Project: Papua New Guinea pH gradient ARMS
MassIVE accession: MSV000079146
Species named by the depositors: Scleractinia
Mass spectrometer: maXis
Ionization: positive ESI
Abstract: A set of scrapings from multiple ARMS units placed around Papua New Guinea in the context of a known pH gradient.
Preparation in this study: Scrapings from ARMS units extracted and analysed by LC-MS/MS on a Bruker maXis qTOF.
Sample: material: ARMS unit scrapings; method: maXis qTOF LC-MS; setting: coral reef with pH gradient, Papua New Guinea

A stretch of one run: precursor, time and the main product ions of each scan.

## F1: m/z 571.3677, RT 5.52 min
571.362 | 9999; 569.351 | 555; 513.319 | 659; 512.355 | 555; 511.430 | 354; 511.338 | 561; 436.159 | 378; 431.881 | 372
403.242 | 378; 337.066 | 354; 277.185 | 348; 243.178 | 384; 230.122 | 354; 217.097 | 378; 174.137 | 391; 173.072 | 372
171.067 | 403; 136.057 | 360

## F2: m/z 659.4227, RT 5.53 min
659.419 | 9999; 657.395 | 9047; 555.812 | 2440; 549.257 | 2680; 548.293 | 3014; 496.212 | 3014; 491.077 | 2727; 484.965 | 2536
468.837 | 2727; 347.126 | 2536; 297.179 | 2393; 295.942 | 2393; 281.904 | 3685; 249.029 | 2345; 214.918 | 2823; 135.056 | 2583
130.937 | 2680; 107.968 | 2727

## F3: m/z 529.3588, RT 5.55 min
529.352 | 9999; 527.318 | 2109; 491.328 | 1564; 457.291 | 1365; 453.308 | 1365; 445.292 | 2232; 430.285 | 1612; 361.230 | 2282
345.233 | 2085; 337.238 | 1489; 327.237 | 1463; 286.136 | 1612; 227.182 | 1389; 217.156 | 1514; 159.084 | 1514; 153.051 | 1415
143.068 | 1638; 137.057 | 1687

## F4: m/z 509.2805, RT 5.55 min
509.273 | 9999; 485.263 | 574; 480.217 | 574; 447.694 | 585; 402.822 | 607; 375.216 | 731; 365.997 | 619; 355.797 | 596
309.021 | 630; 275.187 | 641; 257.195 | 619; 247.129 | 596; 244.107 | 585; 241.159 | 596; 203.049 | 641; 193.081 | 698
131.082 | 641; 122.056 | 596

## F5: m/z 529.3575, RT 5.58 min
529.353 | 9999; 513.110 | 1583; 445.294 | 4333; 434.159 | 1528; 429.295 | 1500; 412.257 | 1722; 392.232 | 1500; 387.250 | 1583
373.233 | 1944; 361.235 | 2971; 346.237 | 1999; 345.238 | 2333; 333.139 | 2639; 332.134 | 1666; 329.255 | 1722; 213.171 | 1666
207.130 | 1694; 147.129 | 1888

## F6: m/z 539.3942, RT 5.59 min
508.366 | 824; 507.360 | 1727; 476.337 | 2143; 475.334 | 9999; 441.354 | 655; 392.278 | 1577; 391.280 | 2453; 357.281 | 753
282.259 | 1922; 281.257 | 6572; 201.092 | 779; 197.206 | 815; 196.084 | 638; 195.081 | 1178; 193.122 | 939; 177.074 | 1027
137.041 | 1089; 113.024 | 602

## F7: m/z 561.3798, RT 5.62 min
559.429 | 6913; 499.081 | 8394; 391.081 | 7404; 363.089 | 6913; 348.131 | 7653; 329.107 | 6913; 309.150 | 9999; 305.104 | 8636
288.916 | 6539; 257.194 | 6664; 252.894 | 6788; 240.985 | 6415; 205.163 | 8145; 179.069 | 8020; 173.011 | 6664; 158.957 | 6539
146.099 | 7653; 133.088 | 6788

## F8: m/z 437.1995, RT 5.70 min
437.195 | 9999; 403.209 | 1440; 376.326 | 1413; 361.813 | 1866; 327.070 | 1387; 304.135 | 1493; 303.103 | 1706; 302.956 | 1733
280.148 | 1413; 279.895 | 1413; 247.035 | 1466; 212.146 | 1360; 211.156 | 1360; 163.143 | 1440; 151.067 | 1493; 147.080 | 1733
106.076 | 1360; 98.975 | 1360

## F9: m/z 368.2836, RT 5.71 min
309.181 | 1348; 279.036 | 2998; 261.027 | 2756; 219.014 | 4104; 201.002 | 2937; 175.149 | 1489; 170.032 | 1348; 152.018 | 1629
149.133 | 2253; 147.118 | 1589; 145.045 | 1328; 140.980 | 1307; 137.101 | 1409; 135.111 | 1409; 107.095 | 1489; 100.046 | 2978
99.044 | 9999; 97.062 | 1307

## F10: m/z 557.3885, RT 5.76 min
557.384 | 9999; 555.349 | 2146; 512.308 | 1413; 499.379 | 1492; 495.348 | 1675; 473.313 | 2356; 460.302 | 1623; 389.263 | 1571
337.063 | 1335; 329.248 | 1859; 307.135 | 1727; 269.081 | 1544; 261.107 | 1623; 251.127 | 2486; 220.935 | 1623; 121.062 | 1910
119.084 | 1413; 107.968 | 1466

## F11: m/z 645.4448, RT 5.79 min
645.436 | 9999; 643.534 | 1109; 643.422 | 1039; 565.313 | 1003; 551.294 | 1162; 544.224 | 915; 525.346 | 1021; 513.360 | 1390
511.293 | 898; 453.148 | 845; 448.217 | 1321; 437.200 | 1109; 357.204 | 845; 357.049 | 933; 309.133 | 915; 226.945 | 1056
173.078 | 880; 150.135 | 1021

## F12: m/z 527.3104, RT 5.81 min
445.288 | 3217; 425.261 | 3991; 294.044 | 3139; 257.185 | 2480; 255.136 | 5000; 253.197 | 3061; 243.150 | 2751; 240.109 | 2364
221.148 | 5000; 209.108 | 2480; 204.106 | 4882; 203.108 | 9999; 161.058 | 3100; 151.079 | 2868; 137.059 | 3759; 136.117 | 2519
135.111 | 3567; 121.064 | 2519
